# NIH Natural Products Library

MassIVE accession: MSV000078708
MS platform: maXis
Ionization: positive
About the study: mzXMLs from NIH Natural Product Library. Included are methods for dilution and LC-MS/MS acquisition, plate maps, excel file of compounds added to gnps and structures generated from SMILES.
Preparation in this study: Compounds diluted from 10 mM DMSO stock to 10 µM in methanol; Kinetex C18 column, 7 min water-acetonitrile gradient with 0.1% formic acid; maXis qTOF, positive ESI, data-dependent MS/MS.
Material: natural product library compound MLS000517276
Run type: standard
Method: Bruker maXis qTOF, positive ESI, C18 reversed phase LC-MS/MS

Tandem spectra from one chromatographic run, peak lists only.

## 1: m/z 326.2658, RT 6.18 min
[101.9510,928]; [118.9260,678]
[141.0056,607]; [143.8797,553]
[144.9632,589]; [149.0120,821]
[157.0350,535]; [161.0155,303]
[171.0103,410]; [184.1995,625]
[185.0231,642]; [186.2202,910]
[205.0740,678]; [220.9782,714]
[238.9847,625]; [251.0842,999]
[278.0582,714]; [311.1399,571]
[314.9995,803]

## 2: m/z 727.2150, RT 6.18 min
[140.0832,823]; [141.0434,675]
[156.0788,553]; [199.0959,688]
[215.0919,594]; [227.1269,715]
[243.1253,540]; [371.1593,580]
[375.1913,540]; [388.9636,540]
[399.1725,999]; [453.4796,567]
[520.3707,553]; [538.4217,648]
[574.3636,567]; [601.3350,567]
[641.3486,918]; [647.1312,742]
[660.6483,877]; [679.0527,540]
[697.3525,837]; [703.3622,540]

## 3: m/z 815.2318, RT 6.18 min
[129.9850,369]; [157.0874,379]
[243.1098,419]; [271.1521,340]
[327.2679,359]; [333.9445,340]
[357.1643,350]; [359.2059,379]
[371.1642,649]; [377.1689,330]
[396.9211,379]; [402.7113,469]
[439.1423,350]; [476.7897,439]
[489.2425,359]; [537.3877,999]
[538.3899,639]; [539.3981,779]
[540.3862,629]; [689.3866,369]
[728.5073,340]; [812.2379,350]

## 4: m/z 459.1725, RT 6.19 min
[99.0877,684]; [184.1121,592]
[234.9958,536]; [276.2659,833]
[277.0107,648]; [290.1341,888]
[313.1938,684]; [321.9755,555]
[332.0962,426]; [337.1166,795]
[340.3657,629]; [363.1513,536]
[371.1600,611]; [372.1573,777]
[385.1659,500]; [396.2200,684]
[415.2978,703]; [421.1752,814]
[444.3129,925]; [452.4592,999]
[452.7514,518]; [457.2387,444]

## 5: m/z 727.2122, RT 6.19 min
[111.0439,771]; [123.9417,656]
[139.0721,742]; [163.1848,557]
[170.0878,614]; [214.1173,671]
[222.1842,614]; [317.1759,814]
[331.1733,728]; [333.1888,585]
[371.1606,785]; [375.2048,642]
[376.9490,628]; [399.1610,614]
[399.1928,999]; [408.0935,557]
[527.4003,571]; [589.3812,557]
[594.8343,628]; [641.3450,671]
[690.3335,571]; [725.4708,571]

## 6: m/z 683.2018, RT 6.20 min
[152.1996,394]; [156.0789,467]
[172.0636,366]; [213.1118,467]
[218.0533,394]; [218.0768,366]
[243.1101,394]; [287.1433,376]
[301.1773,476]; [344.2247,385]
[359.1798,422]; [371.1482,834]
[391.1927,366]; [435.2197,999]
[497.3989,376]; [583.3281,376]
[598.3267,412]; [604.4059,449]
[611.3476,458]; [652.0930,522]
[680.4407,550]; [681.0828,403]

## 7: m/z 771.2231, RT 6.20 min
[108.9708,984]; [179.9847,707]
[185.1560,646]; [198.0191,615]
[200.0914,630]; [212.8853,692]
[265.0617,707]; [288.9220,538]
[302.1531,722]; [323.1551,707]
[327.2395,600]; [357.1459,584]
[371.1481,677]; [389.2114,800]
[432.7019,569]; [508.1628,630]
[523.3083,661]; [539.4249,738]
[627.3674,584]; [641.0454,553]
[685.3903,999]; [769.5143,615]

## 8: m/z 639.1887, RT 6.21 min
[156.0740,577]; [199.0848,661]
[202.0840,745]; [227.1362,563]
[229.1021,605]; [230.1003,703]
[234.9897,577]; [246.1139,591]
[252.9486,745]; [253.0056,619]
[287.1441,647]; [305.1277,633]
[315.1804,591]; [344.8675,563]
[362.1933,999]; [365.1436,760]
[371.1644,900]; [397.4292,703]
[461.1539,549]; [532.8028,619]
[610.3409,535]; [622.9684,577]

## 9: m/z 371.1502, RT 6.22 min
[95.0894,999]; [100.1151,963]
[120.1317,91]; [143.0813,563]
[147.1185,854]; [179.1740,291]
[201.9338,672]; [203.1777,654]
[221.1532,836]; [223.0693,763]
[233.1294,727]; [277.0771,817]
[301.1602,690]; [311.1193,581]
[324.3263,781]; [325.2768,836]
[338.8273,91]; [341.9834,291]
[352.1125,654]; [356.2214,400]
[368.4272,418]

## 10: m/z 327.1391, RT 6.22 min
[118.9240,535]; [134.9396,713]
[152.9864,731]; [160.9274,909]
[164.9387,999]; [180.9875,642]
[186.2246,606]; [208.0290,731]
[214.9551,696]; [232.9623,856]
[234.9837,731]; [248.2104,464]
[259.2198,143]; [278.7228,553]
[314.2903,303]

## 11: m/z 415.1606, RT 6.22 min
[128.9502,692]; [194.1538,596]
[277.1003,999]; [282.8683,557]
[283.2701,442]; [289.0846,615]
[292.6997,403]; [297.2802,768]
[304.9819,500]; [316.8111,576]
[372.1613,500]; [403.1901,653]

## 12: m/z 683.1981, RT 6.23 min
[127.0386,999]; [149.0998,560]
[171.0600,524]; [179.0861,524]
[227.1513,609]; [243.1226,512]
[247.1017,536]; [303.1342,560]
[347.1911,683]; [365.1564,548]
[377.7610,512]; [419.2250,573]
[421.8905,597]; [458.4825,512]
[498.4383,597]; [565.8251,560]
[597.3314,743]; [597.4149,512]
[598.3104,780]; [598.3471,548]
[627.2382,524]; [657.3233,573]

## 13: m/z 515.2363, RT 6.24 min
[105.0019,235]; [107.0163,102]
[107.9697,105]; [113.9440,152]
[115.0203,224]; [117.0174,119]
[133.0296,132]; [143.0155,999]
[144.0173,185]; [145.0106,240]
[161.0207,135]; [228.9906,110]
[236.1718,160]; [273.1890,138]
[301.1389,121]; [358.2299,127]
[365.1147,102]; [371.1551,116]
[512.2987,132]; [512.8619,105]
[513.3218,179]; [513.6014,132]

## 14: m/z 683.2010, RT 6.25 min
[124.0836,655]; [145.0209,770]
[186.0882,786]; [204.7693,770]
[213.1699,803]; [216.0886,868]
[216.9350,737]; [222.9889,852]
[243.1149,639]; [253.0784,737]
[257.1378,819]; [301.1289,917]
[371.1980,720]; [385.1541,688]
[395.1470,999]; [420.1678,917]
[421.9066,655]; [423.1544,753]
[456.6898,655]; [467.1611,639]
[493.0760,671]; [598.3265,671]

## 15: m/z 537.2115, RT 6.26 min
[163.0220,608]; [198.9612,521]
[199.0651,651]; [239.7424,550]
[280.1965,536]; [290.3242,666]
[310.6699,840]; [340.1967,579]
[347.9271,579]; [361.9651,550]
[364.7763,724]; [367.3810,565]
[369.1991,999]; [370.2249,565]
[371.1585,507]; [373.1600,695]
[376.3347,608]; [416.2392,536]
[425.2243,565]; [426.3825,637]
[506.3248,565]; [508.8224,565]

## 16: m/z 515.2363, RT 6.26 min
[105.0020,105]; [115.0228,127]
[116.0291,92]; [119.8373,63]
[142.9884,87]; [143.0172,999]
[144.0198,166]; [144.8938,87]
[161.0295,119]; [177.0834,103]
[207.1314,113]; [215.0366,63]
[274.0374,55]; [277.1134,66]
[302.1451,79]; [311.3016,82]
[324.0573,100]; [377.9039,87]
[385.2166,79]; [452.1374,90]
[455.1302,87]; [512.3167,66]

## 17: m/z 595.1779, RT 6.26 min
[112.0476,371]; [125.9461,459]
[139.0721,443]; [155.0614,395]
[156.0715,669]; [171.0661,717]
[196.8697,354]; [199.0900,379]
[200.1065,411]; [211.1494,363]
[214.1199,403]; [243.1190,459]
[288.1490,387]; [302.1901,387]
[350.9219,411]; [470.2332,371]
[481.9363,427]; [496.3251,435]
[509.2652,822]; [510.2777,741]
[523.2746,645]; [537.3864,999]

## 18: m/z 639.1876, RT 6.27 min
[111.0436,790]; [118.9956,725]
[195.0615,886]; [199.1016,677]
[232.0880,741]; [248.9665,677]
[271.1592,693]; [283.2632,741]
[287.1439,773]; [301.1358,741]
[317.1758,757]; [324.8531,870]
[363.1967,693]; [370.1978,677]
[391.1848,773]; [501.1209,677]
[515.1496,757]; [538.3944,838]
[551.9075,790]; [553.2892,999]
[563.5593,821]; [600.4246,838]

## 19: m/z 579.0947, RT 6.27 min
[123.9439,159]; [158.9618,136]
[219.1361,129]; [220.9340,125]
[240.9525,178]; [245.0721,166]
[247.1109,136]; [257.1473,170]
[262.9016,151]; [299.1463,163]
[301.1399,999]; [301.2408,129]
[302.1371,132]; [371.1635,337]
[374.3105,148]; [389.1209,140]
[390.1856,129]; [409.1432,197]
[410.1425,166]; [477.3248,129]
[537.1390,148]; [577.3444,129]

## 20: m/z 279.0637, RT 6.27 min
[109.8452,158]; [121.0266,490]
[122.0281,116]; [133.0643,158]
[133.8942,137]; [137.1448,134]
[147.8652,131]; [148.0274,104]
[148.8859,140]; [148.9830,110]
[149.0239,999]; [150.0260,137]
[150.1611,45]; [152.1013,119]
[181.0731,143]; [263.1501,155]
[277.1564,51]

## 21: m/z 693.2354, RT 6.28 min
[134.0854,520]; [141.9668,657]
[198.8995,684]; [212.8823,589]
[236.9524,547]; [301.1392,547]
[310.0528,616]; [315.1622,506]
[355.7855,561]; [369.0002,589]
[371.1647,999]; [417.2058,793]
[419.1981,534]; [447.2290,547]
[526.3129,616]; [538.3713,547]
[547.6469,520]; [554.6602,506]
[612.5209,547]; [673.1227,506]
[677.7469,520]; [691.3953,547]

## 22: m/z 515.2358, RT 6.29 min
[97.9203,124]; [115.0212,287]
[116.9721,92]; [134.0393,149]
[143.0168,999]; [144.0202,120]
[145.0098,142]; [151.0331,117]
[161.0268,393]; [179.0434,117]
[235.0872,103]; [238.9541,50]
[243.9424,131]; [266.2554,81]
[274.9772,142]; [321.7545,138]
[371.1639,120]; [375.2274,78]
[383.1685,99]; [444.2079,89]
[513.2560,117]; [513.4119,60]

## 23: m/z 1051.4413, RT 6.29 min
[537.3939,999]; [538.3986,314]
[539.3928,107]

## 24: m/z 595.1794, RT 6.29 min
[143.0074,465]; [171.0693,682]
[199.0909,435]; [244.1134,425]
[245.0877,416]; [273.7838,455]
[287.1364,435]; [288.1545,435]
[289.1520,445]; [318.2010,425]
[346.9959,435]; [349.1755,445]
[358.0076,416]; [385.1775,475]
[473.9608,484]; [487.0487,475]
[501.7983,435]; [509.2678,999]
[510.2622,406]; [520.5618,396]
[550.8887,416]; [591.4170,406]

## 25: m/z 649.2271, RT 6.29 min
[133.1123,680]; [143.1669,569]
[147.1208,569]; [156.9504,680]
[159.0995,527]; [226.9535,569]
[239.0126,680]; [259.1619,513]
[288.2018,527]; [301.1496,583]
[301.1772,527]; [319.1674,500]
[324.8603,500]; [333.7266,527]
[353.2523,666]; [355.2827,513]
[372.1726,513]; [385.1970,721]
[404.8112,999]; [482.3034,500]
[496.3251,694]; [646.7116,555]

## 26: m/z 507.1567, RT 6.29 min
[111.0395,286]; [126.0690,317]
[142.0641,359]; [155.0669,493]
[165.0485,286]; [167.9917,280]
[171.0636,475]; [172.0635,335]
[192.8303,274]; [200.1066,274]
[215.0965,323]; [220.9370,256]
[227.1361,262]; [243.1224,286]
[244.1196,299]; [254.9340,262]
[264.0775,268]; [326.0703,250]
[371.1627,366]; [379.9883,311]
[421.2181,999]; [505.3467,426]

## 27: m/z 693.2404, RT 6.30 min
[115.8384,631]; [173.0803,841]
[270.8411,736]; [301.1461,999]
[342.8449,894]; [357.1477,736]
[371.1569,771]; [372.1649,789]
[372.9947,596]; [384.1080,683]
[385.1697,613]; [394.3364,631]
[407.0970,666]; [419.1906,964]
[447.2921,613]; [461.3290,596]
[477.1682,859]; [538.3898,631]
[540.4005,859]; [601.0587,613]
[691.4057,683]; [691.6360,701]

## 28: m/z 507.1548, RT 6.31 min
[111.0436,608]; [127.0379,635]
[142.0690,608]; [155.0695,743]
[168.0510,581]; [169.9813,513]
[171.0728,554]; [189.0242,702]
[201.0412,540]; [215.0864,594]
[227.1270,513]; [262.0889,513]
[267.0418,554]; [278.2409,608]
[347.8156,675]; [371.1678,986]
[383.1637,526]; [397.3020,513]
[420.2034,567]; [421.2179,972]
[504.3650,594]; [505.3268,999]

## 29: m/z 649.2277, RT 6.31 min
[163.0728,698]; [175.9569,999]
[265.0681,754]; [277.0934,509]
[308.8903,641]; [371.1459,905]
[371.1694,980]; [373.1753,452]
[375.2543,509]; [383.1567,641]
[386.1584,490]; [392.2601,565]
[403.1710,829]; [404.1066,547]
[475.7345,471]; [478.0249,471]
[481.2502,565]; [481.2652,924]
[527.3588,490]; [560.3932,735]
[645.6995,943]; [647.5215,754]

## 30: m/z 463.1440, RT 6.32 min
[111.0436,588]; [130.8578,506]
[142.8360,506]; [168.0072,780]
[191.0343,506]; [199.0931,602]
[215.0848,670]; [216.1090,616]
[255.3185,643]; [286.9833,602]
[321.2115,588]; [337.1637,588]
[365.1354,534]; [366.1443,657]
[377.1945,999]; [383.1489,780]
[385.2846,670]; [390.7479,698]
[401.1645,561]; [431.3696,602]
[437.1761,616]; [437.2052,588]

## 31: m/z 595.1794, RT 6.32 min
[156.0788,767]; [234.9895,999]
[261.0974,482]; [299.0601,625]
[301.1322,589]; [319.1389,553]
[371.1634,535]; [371.7848,553]
[372.1571,660]; [376.1068,875]
[386.8236,535]; [409.1031,660]
[411.0296,678]; [427.1348,607]
[463.0018,642]; [486.5831,500]
[488.2440,607]; [510.2868,642]
[539.7944,535]; [543.0222,518]
[578.5834,535]; [582.7607,607]

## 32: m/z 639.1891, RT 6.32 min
[198.9707,523]; [201.0751,745]
[203.0243,729]; [243.2279,492]
[257.1345,650]; [257.1983,666]
[301.1495,523]; [304.2312,364]
[322.8652,476]; [338.1221,999]
[371.1480,650]; [398.0561,523]
[420.1789,618]; [420.2156,729]
[442.8832,571]; [462.0944,396]
[533.0369,380]; [537.3834,476]
[538.4035,634]; [553.2781,603]
[579.3448,618]; [637.2914,460]

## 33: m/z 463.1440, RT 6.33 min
[111.0351,392]; [127.0339,764]
[133.0731,382]; [141.0717,382]
[171.0623,421]; [199.0144,333]
[199.0936,931]; [202.7633,382]
[222.9648,362]; [270.9690,372]
[320.1670,362]; [327.6892,402]
[337.1590,372]; [365.1512,392]
[376.1490,451]; [377.1924,519]
[378.2169,402]; [383.1559,441]
[385.2815,490]; [401.1689,431]
[419.1748,999]; [421.1378,392]

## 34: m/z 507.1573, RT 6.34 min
[111.0372,590]; [156.0663,636]
[156.9477,621]; [157.0150,590]
[171.0683,832]; [188.0102,621]
[203.0326,636]; [211.9915,818]
[226.9619,999]; [232.0793,848]
[243.1205,726]; [267.0839,606]
[276.1134,893]; [301.1251,802]
[314.1416,818]; [366.9763,621]
[371.1679,681]; [373.1480,681]
[421.1664,712]; [431.3155,636]
[432.3908,606]; [437.2090,757]

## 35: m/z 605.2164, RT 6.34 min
[130.9442,555]; [135.0087,856]
[152.0693,666]; [185.0447,539]
[203.0269,586]; [226.9619,729]
[246.1416,666]; [288.9216,999]
[330.7949,887]; [343.3975,634]
[366.9039,571]; [371.1623,586]
[374.1522,507]; [427.3031,586]
[437.2423,681]; [476.2334,602]
[485.7796,460]; [506.8752,586]
[537.3776,809]; [538.3938,840]
[539.3733,840]; [602.3323,666]

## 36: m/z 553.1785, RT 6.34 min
[111.0456,401]; [153.9872,303]
[157.0724,526]; [169.0819,473]
[199.0874,401]; [213.0128,392]
[214.9955,375]; [215.0860,276]
[298.3478,375]; [331.1751,392]
[345.2071,348]; [372.1568,303]
[378.2711,303]; [385.1653,276]
[416.8643,330]; [425.2033,366]
[474.3460,312]; [479.2568,303]
[487.2238,312]; [509.3427,294]
[550.9114,312]; [551.3544,999]

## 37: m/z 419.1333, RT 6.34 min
[127.0361,360]; [137.1423,868]
[190.9058,475]; [221.0492,704]
[231.0005,557]; [333.1702,999]
[335.7435,704]; [347.1697,737]
[362.2373,508]; [401.8969,721]
[417.2910,868]

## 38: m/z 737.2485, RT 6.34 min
[113.0618,999]; [158.9613,826]
[218.9267,846]; [226.9499,692]
[227.1149,653]; [260.8625,673]
[309.9052,864]; [311.1990,730]
[357.1529,615]; [365.1447,922]
[430.9312,922]; [469.8314,749]
[499.5438,711]; [531.9341,864]
[537.3967,615]; [538.3984,711]
[545.0969,807]; [574.8024,826]
[584.0822,615]; [691.5515,788]
[732.9295,673]; [735.5450,653]

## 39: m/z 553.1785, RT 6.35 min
[107.0883,284]; [141.0505,346]
[146.9975,176]; [155.0635,267]
[184.9771,176]; [188.0649,221]
[200.1081,153]; [259.1040,165]
[284.8731,204]; [284.9402,216]
[313.1781,272]; [329.8979,295]
[330.2017,193]; [350.1988,267]
[355.0536,170]; [357.1530,261]
[390.0320,204]; [413.2597,238]
[502.8908,182]; [550.5239,193]
[551.3542,999]; [551.4133,182]

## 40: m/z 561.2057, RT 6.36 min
[126.9375,642]; [156.9453,553]
[162.1312,553]; [203.0582,482]
[215.0832,607]; [265.0841,500]
[280.1363,642]; [284.2285,428]
[291.9642,624]; [291.9915,553]
[295.2141,678]; [300.8973,553]
[358.1429,714]; [370.9178,892]
[371.1747,999]; [393.2041,785]
[395.2021,624]; [486.3195,981]
[517.8586,589]; [521.0656,607]
[544.5396,535]; [559.2816,767]

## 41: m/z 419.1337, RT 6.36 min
[112.0504,283]; [130.0281,999]
[135.0804,584]; [146.9903,584]
[162.9762,697]; [171.0621,735]
[174.9103,980]; [176.8741,641]
[176.9879,528]; [185.0827,867]
[202.1177,735]; [236.9583,716]
[243.1160,283]; [250.0792,678]
[285.1082,226]; [293.1272,528]
[333.1739,566]; [339.0888,603]
[387.1680,867]; [395.1467,339]
[399.1765,547]; [416.2876,716]

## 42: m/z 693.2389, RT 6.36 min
[148.9610,666]; [168.9241,683]
[185.0827,716]; [236.9921,616]
[261.7635,849]; [301.9097,533]
[311.2795,799]; [351.0447,566]
[367.1976,533]; [371.1535,999]
[373.1713,533]; [401.1672,533]
[419.2694,649]; [460.6791,816]
[537.3878,666]; [538.3801,516]
[658.2105,699]; [660.1165,483]
[661.7589,399]; [684.4780,599]
[686.5468,399]; [691.4104,449]

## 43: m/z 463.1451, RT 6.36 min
[111.0394,781]; [132.9745,835]
[136.0050,763]; [149.0291,999]
[175.1420,963]; [202.9363,599]
[205.0141,672]; [215.0890,690]
[218.9886,618]; [229.0266,545]
[232.0848,763]; [266.9312,690]
[299.0393,690]; [337.1747,563]
[371.1670,599]; [384.1662,690]
[385.2827,745]; [412.9806,854]
[419.1880,690]; [420.1747,581]
[437.1842,690]; [460.3545,618]

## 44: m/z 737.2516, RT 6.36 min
[216.0592,476]; [263.2177,404]
[274.9341,404]; [311.1118,416]
[323.0510,381]; [355.1624,345]
[371.1549,523]; [372.1646,452]
[378.8560,357]; [420.2399,416]
[470.3709,392]; [489.0753,309]
[537.3555,369]; [538.4033,999]
[580.3127,440]; [596.5970,559]
[598.1001,571]; [618.8862,404]
[688.7963,309]; [735.0488,381]
[735.4428,345]; [735.5129,392]

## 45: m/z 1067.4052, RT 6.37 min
[290.9585,246]; [312.1553,280]
[314.7346,320]; [315.1832,246]
[320.8156,300]; [367.1290,273]
[371.1516,453]; [371.1900,246]
[373.1559,273]; [442.2466,246]
[467.1392,380]; [537.3739,326]
[539.3827,280]; [550.2018,266]
[551.4097,400]; [553.3621,999]
[554.3715,573]; [555.3681,306]
[595.4212,273]; [689.2769,246]
[829.9685,280]; [981.3028,260]

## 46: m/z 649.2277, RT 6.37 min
[95.0912,741]; [129.9827,775]
[129.9986,672]; [133.9839,534]
[151.9663,655]; [173.1328,844]
[175.1525,500]; [197.1237,551]
[214.8818,638]; [273.1813,724]
[276.9807,551]; [281.1899,999]
[326.6777,758]; [351.8805,706]
[359.2097,603]; [371.1862,569]
[486.7980,655]; [494.7652,551]
[530.3152,810]; [546.3524,672]
[626.2756,706]; [635.6342,569]

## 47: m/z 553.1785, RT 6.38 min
[115.9626,270]; [125.9550,324]
[126.0265,324]; [156.0788,315]
[189.0926,252]; [261.7507,360]
[271.9985,360]; [273.1847,315]
[276.9775,369]; [296.3199,333]
[318.0732,396]; [318.1086,288]
[342.1966,234]; [387.1133,342]
[388.4615,459]; [419.1596,243]
[473.3586,297]; [474.3204,72]
[475.3092,81]; [486.9651,108]
[551.3536,999]; [551.4003,333]

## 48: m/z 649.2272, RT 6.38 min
[128.9524,589]; [135.0134,553]
[158.9639,750]; [162.0527,696]
[209.1326,999]; [271.2112,553]
[301.1426,874]; [303.8564,607]
[323.2444,607]; [383.1528,928]
[383.8232,553]; [399.9684,732]
[417.1329,714]; [430.8943,714]
[482.3382,571]; [485.2932,553]
[514.9100,553]; [523.1578,750]
[544.3959,642]; [603.4323,625]
[641.5087,607]; [643.8499,892]

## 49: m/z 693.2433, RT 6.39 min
[173.1355,641]; [210.1094,910]
[221.9320,731]; [272.0017,611]
[284.7758,492]; [287.1081,581]
[311.2805,701]; [336.1524,567]
[345.2000,671]; [363.1815,581]
[369.1684,597]; [371.1595,671]
[385.1461,552]; [387.1525,611]
[389.1837,611]; [441.7698,716]
[481.3727,581]; [496.2673,492]
[537.4019,850]; [539.3969,999]
[569.9793,507]; [689.4915,567]

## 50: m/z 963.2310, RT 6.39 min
[167.9375,143]; [213.9639,140]
[217.0756,125]; [227.0690,468]
[228.0708,370]; [246.1106,140]
[249.0167,134]; [249.0499,999]
[250.0526,128]; [262.1082,140]
[304.8912,122]; [367.1902,146]
[379.0228,128]; [436.2985,128]
[449.1522,447]; [450.1610,218]
[522.2932,158]; [537.1666,122]
[537.3968,224]; [538.3892,170]
[605.8401,122]; [763.5023,134]

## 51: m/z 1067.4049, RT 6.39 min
[107.9696,156]; [147.0073,177]
[226.9501,169]; [313.1760,139]
[322.2504,211]; [345.2407,148]
[371.1488,506]; [371.1749,181]
[372.1555,185]; [431.1051,139]
[492.0334,152]; [547.6420,148]
[551.4034,190]; [553.3620,999]
[554.3741,274]; [555.3767,152]
[556.3910,148]; [561.0861,164]
[567.8574,181]; [591.0877,152]
[734.6715,190]; [913.5536,156]

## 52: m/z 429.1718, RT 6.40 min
[103.0592,918]; [112.0820,999]
[123.0834,857]; [158.1067,612]
[261.1422,591]; [268.0019,265]
[268.3311,816]; [287.1516,775]
[309.0964,571]; [311.2925,530]
[312.3204,224]; [320.2845,204]
[331.2077,816]; [343.0030,816]
[364.4490,816]; [371.1592,571]
[372.1529,510]; [380.2478,265]
[407.8116,102]; [413.1908,612]

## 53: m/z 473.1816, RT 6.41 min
[115.9796,714]; [121.0122,535]
[142.9430,642]; [169.1207,660]
[194.0064,357]; [194.9195,500]
[195.9518,999]; [214.0044,410]
[222.9381,856]; [224.9365,464]
[231.9756,696]; [242.9577,303]
[311.2837,571]; [313.9158,678]
[360.0814,660]; [367.0487,642]
[388.2494,607]; [403.2066,125]
[406.1212,303]; [451.1429,571]
[470.3880,607]; [470.6772,428]

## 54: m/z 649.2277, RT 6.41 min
[128.9545,672]; [133.9746,689]
[175.0365,568]; [175.1472,827]
[214.8700,637]; [221.1409,551]
[266.9343,586]; [340.1633,724]
[356.8633,568]; [357.1566,896]
[369.1642,930]; [369.2330,586]
[371.1553,999]; [385.1614,947]
[423.2602,689]; [424.6987,516]
[481.2063,620]; [517.1611,620]
[537.3829,844]; [571.4290,706]
[624.8615,534]; [647.3841,551]

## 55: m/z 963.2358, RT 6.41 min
[120.0030,299]; [133.9792,272]
[184.8931,265]; [226.9589,238]
[227.0647,224]; [249.0505,795]
[251.0526,326]; [267.0597,238]
[301.2045,238]; [371.1501,313]
[402.8989,245]; [403.8223,306]
[441.2466,224]; [448.1886,320]
[449.1599,999]; [513.2083,320]
[537.3889,714]; [538.4020,224]
[549.2216,279]; [628.2991,279]
[720.3647,347]; [728.8079,251]

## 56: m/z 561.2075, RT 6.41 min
[111.0372,509]; [167.9193,603]
[229.1590,603]; [282.2889,547]
[285.1350,584]; [305.2524,471]
[347.2105,754]; [371.1515,679]
[383.1096,867]; [383.1368,622]
[443.2012,603]; [446.5132,754]
[465.0636,735]; [475.7470,528]
[502.1054,660]; [524.1912,829]
[526.5405,603]; [541.2654,999]
[549.2309,509]; [555.7053,622]
[556.2966,565]; [559.6768,735]

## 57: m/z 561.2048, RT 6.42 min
[130.9852,583]; [173.1274,583]
[201.0579,683]; [214.9575,649]
[217.0841,782]; [222.8994,749]
[224.8379,716]; [239.2338,766]
[242.0897,599]; [243.1189,816]
[288.9283,583]; [340.1558,633]
[342.7007,999]; [360.3570,649]
[371.1552,616]; [393.2101,849]
[431.0384,833]; [433.2270,599]
[482.4731,683]; [500.2294,616]
[503.2654,766]; [528.8857,699]

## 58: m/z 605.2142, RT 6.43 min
[128.9522,277]; [176.9825,343]
[209.1093,248]; [222.9855,284]
[257.1341,306]; [336.1628,255]
[355.0833,211]; [407.0641,284]
[419.1631,241]; [484.0394,343]
[515.6677,211]; [535.2348,255]
[537.3904,999]; [538.3751,219]
[538.4212,394]; [556.3339,270]
[593.7609,270]; [601.0382,394]
[602.3612,306]; [603.2872,204]
[603.4168,292]; [603.4608,219]

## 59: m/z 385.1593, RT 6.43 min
[107.9715,625]; [116.0525,571]
[116.1018,286]; [135.1196,999]
[217.1134,785]; [264.0641,678]
[268.1223,553]; [297.1628,375]
[304.1649,375]; [341.2579,535]

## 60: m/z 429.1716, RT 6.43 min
[146.9805,759]; [170.9633,640]
[184.8822,859]; [211.0709,720]
[225.0320,720]; [231.2122,819]
[238.7661,919]; [253.0019,999]
[260.1524,640]; [282.0882,899]
[285.1483,559]; [292.1851,739]
[293.1759,879]; [294.2503,619]
[311.2897,899]; [312.3015,500]
[330.9794,640]; [367.1859,739]
[370.2087,559]; [371.1552,500]
[371.2319,540]; [399.1602,759]

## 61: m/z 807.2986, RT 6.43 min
[138.0153,217]; [226.9408,232]
[243.9389,232]; [291.2163,212]
[294.1752,202]; [295.1181,298]
[295.1899,197]; [341.1513,202]
[369.9445,328]; [371.1667,187]
[372.1873,252]; [400.8280,227]
[407.4618,192]; [449.8712,212]
[536.1054,217]; [537.3924,999]
[538.3861,737]; [539.3730,409]
[540.3889,202]; [630.7256,212]
[728.1952,192]; [739.1061,202]

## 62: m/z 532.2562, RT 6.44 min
[103.0675,624]; [115.0256,458]
[143.0149,610]; [145.0233,569]
[145.1165,153]; [161.0255,749]
[177.0805,277]; [213.0040,361]
[234.9862,569]; [320.8830,402]
[322.8111,610]; [349.1452,694]
[371.1667,999]; [381.8483,458]
[386.1618,638]; [411.3075,389]
[509.8186,472]; [529.3756,583]
[529.4122,430]; [530.3743,375]

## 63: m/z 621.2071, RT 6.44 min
[110.9617,270]; [166.9355,283]
[168.9312,296]; [186.9446,237]
[190.0405,250]; [217.0870,296]
[242.9613,500]; [274.2149,237]
[276.1595,243]; [326.2315,329]
[376.2723,237]; [380.2205,263]
[385.2042,250]; [397.2578,256]
[405.1991,342]; [409.1710,256]
[577.3289,270]; [578.3448,263]
[579.3346,283]; [618.4351,250]
[619.3164,237]; [619.4280,999]
